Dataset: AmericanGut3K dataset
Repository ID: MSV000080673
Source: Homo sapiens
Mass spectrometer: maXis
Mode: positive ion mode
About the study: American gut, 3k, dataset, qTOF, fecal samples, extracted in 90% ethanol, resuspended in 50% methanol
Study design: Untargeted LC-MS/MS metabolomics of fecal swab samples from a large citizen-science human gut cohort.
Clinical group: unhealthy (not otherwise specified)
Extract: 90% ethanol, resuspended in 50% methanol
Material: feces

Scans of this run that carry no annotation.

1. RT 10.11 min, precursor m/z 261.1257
{"peaks": [[164.1080,100],[237.9139,94]]}

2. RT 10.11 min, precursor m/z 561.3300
{"peaks": [[87.0445,5],[188.0998,5],[282.2761,7],[329.0644,5],[339.1530,4],[392.0820,5],[473.2640,5],[476.9995,6],[515.3148,10],[517.2811,6],[525.4634,5],[559.3785,88],[559.5162,46],[561.3240,100]]}

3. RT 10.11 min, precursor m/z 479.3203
{"peaks": [[98.9818,10],[124.9350,17],[196.1252,7],[205.0487,9],[254.0912,4],[283.1819,5],[311.1339,6],[315.1815,4],[359.2233,5],[376.3153,5],[419.2205,6],[435.3579,6],[476.5087,4],[479.3226,100]]}

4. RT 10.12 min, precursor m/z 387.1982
{"peaks": [[95.0875,4],[98.0644,4],[148.9344,4],[163.1486,2],[178.9730,4],[220.8667,3],[318.9923,3],[322.3055,4],[327.1674,3],[341.1966,10],[385.1402,5],[385.2550,34],[385.2885,7],[387.1987,100]]}

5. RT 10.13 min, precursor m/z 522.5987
{"peaks": [[146.8902,4],[169.8714,4],[184.0703,6],[190.8982,4],[240.9738,6],[389.1436,5],[405.2095,4],[456.9610,5],[479.1865,4],[479.3204,14],[480.3243,10],[520.4211,5],[520.5792,10],[522.5952,100]]}

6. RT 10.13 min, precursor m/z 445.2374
{"peaks": [[125.9772,6],[139.0752,8],[149.0446,8],[208.9041,6],[216.9164,6],[243.0646,7],[245.1353,9],[295.1859,5],[345.1950,5],[399.2394,8],[411.2961,6],[443.2996,37],[443.3353,45],[445.2412,100]]}

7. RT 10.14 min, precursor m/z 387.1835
{"peaks": [[80.9486,21],[89.0585,22],[190.8956,28],[238.1522,26],[249.0780,34],[252.9613,15],[341.1923,55],[342.1938,26],[343.2322,22],[372.2379,20],[385.1755,22],[385.2113,24],[385.2578,69],[385.2844,100]]}

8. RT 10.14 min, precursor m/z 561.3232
{"peaks": [[176.1354,5],[243.9923,5],[245.1622,6],[282.2729,5],[310.3102,12],[348.9905,4],[393.7866,4],[402.1087,5],[446.9762,6],[515.3462,5],[519.0317,7],[559.3781,84],[559.5182,44],[561.3220,100]]}

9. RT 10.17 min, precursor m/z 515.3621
{"peaks": [[80.9504,7],[90.0596,7],[171.1311,7],[241.1013,7],[283.2581,9],[375.2221,14],[411.2873,10],[432.9627,6],[469.2945,11],[469.3436,8],[512.4678,7],[513.3571,14],[513.4069,7],[515.3573,100]]}

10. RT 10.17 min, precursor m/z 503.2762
{"peaks": [[162.0718,5],[165.9321,6],[261.1631,5],[266.9808,5],[334.9821,6],[336.8862,5],[337.2152,5],[355.0070,6],[456.4500,8],[457.2755,19],[501.3111,9],[501.3538,20],[501.4947,5],[503.2825,100]]}

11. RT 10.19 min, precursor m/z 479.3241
{"peaks": [[98.9814,6],[124.9350,16],[217.2043,8],[268.1807,7],[292.9681,4],[302.9302,5],[311.0866,7],[311.1290,5],[411.1937,6],[419.2503,7],[439.2891,6],[465.3415,8],[477.3046,5],[479.3210,100]]}

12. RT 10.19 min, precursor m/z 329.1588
{"peaks": [[90.9759,21],[91.1088,5],[92.9814,5],[177.1579,7],[187.0909,6],[254.2055,9],[263.8969,6],[286.9129,9],[289.1533,6],[302.8202,6],[327.2036,8],[327.3853,8],[329.1564,100]]}

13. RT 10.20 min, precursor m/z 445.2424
{"peaks": [[89.0575,6],[148.9388,4],[215.8205,6],[224.9059,5],[247.1277,5],[259.0529,5],[290.2851,5],[342.2048,4],[343.3148,5],[399.2226,7],[399.2556,11],[443.2961,22],[443.3339,17],[445.2427,100]]}

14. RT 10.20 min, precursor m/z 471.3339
{"peaks": [[80.9445,87],[122.1089,72],[207.9692,67],[232.8202,80],[288.0404,69],[289.1397,44],[360.3157,41],[363.1768,44],[468.5405,41],[468.9977,100],[469.2152,56],[469.4791,41]]}

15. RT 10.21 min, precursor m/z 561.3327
{"peaks": [[160.0925,6],[175.1310,4],[226.9370,6],[282.2768,12],[303.2195,5],[327.3458,5],[450.0147,6],[466.9655,5],[479.3276,14],[515.3164,13],[559.1262,7],[559.3829,100],[559.5148,37],[559.7037,4]]}

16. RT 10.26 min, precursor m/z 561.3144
{"peaks": [[158.9668,8],[183.0886,8],[222.9678,6],[278.9460,6],[282.2849,8],[327.1805,7],[473.2880,6],[495.2957,7],[515.3285,9],[515.9673,9],[541.4099,6],[559.3788,73],[559.5239,31],[561.3226,100]]}

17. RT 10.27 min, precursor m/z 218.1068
{"peaks": [[80.9469,100],[90.9758,80],[106.0213,59],[123.1314,28],[135.0657,38],[153.9375,23]]}

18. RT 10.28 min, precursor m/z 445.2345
{"peaks": [[106.9469,4],[339.0741,4],[394.2674,6],[399.2308,12],[400.2279,5],[429.2423,5],[441.6985,6],[443.2992,31],[445.2388,100]]}

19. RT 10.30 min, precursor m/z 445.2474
{"peaks": [[107.9665,5],[329.1588,4],[376.9884,3],[387.1933,4],[399.2386,19],[442.2874,5],[442.4530,5],[443.2940,16],[443.3307,16],[445.2416,100]]}

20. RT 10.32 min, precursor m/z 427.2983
{"peaks": [[90.9749,6],[123.0419,7],[190.9122,4],[228.2682,5],[255.9733,7],[260.9533,4],[285.1648,6],[293.1286,5],[310.8534,5],[412.8959,6],[425.2117,8],[425.2701,4],[425.3588,4],[427.3031,100]]}

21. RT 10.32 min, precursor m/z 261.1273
{"peaks": [[90.9743,13],[116.9696,6],[157.9969,5],[201.0737,7],[210.8830,5],[233.8952,6],[256.8918,5],[261.1303,100]]}

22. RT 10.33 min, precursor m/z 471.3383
{"peaks": [[89.0582,56],[177.1110,50],[209.1920,83],[237.0619,58],[279.9762,44],[283.1664,64],[301.0045,81],[340.2982,61],[340.8513,47],[428.9839,56],[447.9122,100],[468.8205,83],[468.9856,53]]}

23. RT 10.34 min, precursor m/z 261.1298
{"peaks": [[133.0708,7],[221.0877,5],[231.0256,7],[238.8712,15],[243.8757,8],[261.1323,100]]}

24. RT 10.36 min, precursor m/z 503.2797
{"peaks": [[117.0871,7],[223.0654,4],[225.2559,5],[307.1753,6],[318.2207,8],[353.2272,4],[411.2661,4],[457.2803,15],[458.2830,8],[459.2774,7],[501.2847,8],[501.3451,8],[501.7645,6],[503.2814,100]]}

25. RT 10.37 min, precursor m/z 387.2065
{"peaks": [[81.0694,14],[137.0562,16],[341.1944,23],[342.2044,15],[347.0330,16],[371.2173,22],[384.0971,14],[385.2152,14],[385.2551,100]]}

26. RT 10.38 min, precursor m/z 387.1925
{"peaks": [[98.9200,7],[115.9622,4],[168.0722,5],[181.0410,4],[190.9063,5],[234.9719,4],[284.1506,5],[341.1899,21],[343.2006,4],[366.2776,6],[371.2185,4],[385.2554,29],[385.2939,5],[387.1973,100]]}

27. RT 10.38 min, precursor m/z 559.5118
{"peaks": [[87.0455,17],[174.0078,4],[177.1107,3],[185.1386,6],[203.1273,4],[256.8427,5],[273.1314,5],[352.9559,4],[515.3140,6],[516.9585,4],[556.3717,22],[556.9021,4],[557.4104,10],[559.5160,100]]}

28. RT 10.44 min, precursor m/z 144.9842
{"peaks": [[80.9435,3],[117.9784,3],[119.9763,5],[121.9650,100],[123.9659,3],[131.9645,15]]}

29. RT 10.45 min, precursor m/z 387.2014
{"peaks": [[90.9784,4],[177.1094,3],[207.9335,4],[284.1585,6],[316.9626,4],[318.9608,4],[330.1674,5],[341.1624,5],[341.1974,19],[385.2540,42],[385.2941,15],[387.2025,100]]}

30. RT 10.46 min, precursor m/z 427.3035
{"peaks": [[90.9763,22],[97.0998,13],[115.9545,6],[131.9958,4],[159.0362,6],[233.8437,4],[289.1478,5],[290.9823,5],[303.9650,6],[379.3122,5],[406.2052,4],[425.2294,4],[425.4381,5],[427.3007,100]]}

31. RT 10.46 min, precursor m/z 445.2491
{"peaks": [[88.0394,20],[141.1311,18],[187.0313,15],[205.1848,13],[254.0195,13],[282.1136,15],[341.1996,20],[342.1887,13],[342.9410,15],[346.9189,13],[399.2317,16],[405.0904,13],[443.2936,73],[443.3373,100]]}

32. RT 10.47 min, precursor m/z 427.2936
{"peaks": [[90.9774,100],[111.1171,51],[220.0640,47],[230.9891,57],[291.1143,51],[309.1246,41],[365.2401,96],[425.0283,51],[425.2098,37],[425.2993,35]]}

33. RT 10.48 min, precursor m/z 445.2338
{"peaks": [[107.9696,21],[168.0789,24],[172.0942,21],[272.9062,31],[334.3239,30],[353.2095,20],[374.9919,20],[375.0349,17],[399.2341,100],[401.2451,17],[406.9862,18],[443.2015,21],[443.3000,94],[443.3294,93]]}

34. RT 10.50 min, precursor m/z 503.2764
{"peaks": [[90.9759,8],[135.1170,5],[140.0584,5],[301.0007,5],[433.0110,6],[434.9836,4],[457.2728,5],[458.8916,5],[462.1997,4],[485.0097,4],[500.4223,5],[501.2896,4],[501.3452,6],[503.2827,100]]}

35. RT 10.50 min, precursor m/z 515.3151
{"peaks": [[160.1286,71],[205.1059,95],[205.1565,66],[269.0682,83],[275.1164,56],[324.1854,56],[324.9228,63],[446.0127,93],[450.3199,68],[461.1001,93],[469.3035,73],[469.3308,61],[512.4610,88],[513.3814,100]]}

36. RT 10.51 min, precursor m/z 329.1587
{"peaks": [[90.9769,100],[102.0824,32],[106.0846,40],[158.9614,24],[190.9034,23],[239.8833,41],[259.1224,24],[289.9059,32],[327.2169,52],[327.2434,29]]}
